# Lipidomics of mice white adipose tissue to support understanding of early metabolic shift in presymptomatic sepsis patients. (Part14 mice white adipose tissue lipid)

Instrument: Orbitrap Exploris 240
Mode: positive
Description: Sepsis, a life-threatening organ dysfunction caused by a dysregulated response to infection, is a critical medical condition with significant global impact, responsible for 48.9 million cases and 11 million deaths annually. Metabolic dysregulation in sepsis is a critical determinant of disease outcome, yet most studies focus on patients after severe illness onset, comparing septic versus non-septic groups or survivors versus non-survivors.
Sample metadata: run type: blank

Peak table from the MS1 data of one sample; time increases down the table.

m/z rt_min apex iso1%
1198.137 13.35 2.1e5 -
892.867 13.38 2.2e5 -
964.710 13.38 2.1e5 -
587.549 13.38 2.1e5 -
725.541 13.38 2.1e5 -
1256.929 13.39 2.0e5 -
1155.105 13.39 1.7e5 -
1285.448 13.41 2.2e5 -
996.938 13.41 2.1e5 -
998.290 13.41 2.1e5 -
725.687 13.41 1.9e5 -
1256.177 13.41 1.8e5 116
1241.669 13.41 1.7e5 169
849.627 13.41 1.3e5 -
925.271 13.42 1.8e5 -
1183.625 13.42 1.7e5 -
611.629 13.42 1.6e5 -
1096.563 13.42 1.4e5 116
1032.568 13.43 2.3e5 -
1044.178 13.43 2.1e5 -
1043.377 13.43 1.9e5 -
1020.959 13.43 1.9e5 -
742.272 13.43 1.6e5 -
686.205 13.43 1.3e5 -
740.219 13.43 1.2e5 -
1067.394 13.44 2.1e5 -
843.461 13.44 1.9e5 -
750.420 13.44 1.6e5 -
993.741 13.45 2.0e5 -
1300.461 13.45 1.9e5 -
1079.004 13.45 1.8e5 -
742.415 13.45 1.8e5 -
1299.710 13.45 1.7e5 174
1078.400 13.45 1.7e5 -
520.436 13.45 9.2e4 -
1066.591 13.46 2.1e5 -
892.335 13.46 2.0e5 -
1078.197 13.46 1.9e5 -
901.671 13.46 1.8e5 90
464.374 13.46 1.5e5 -
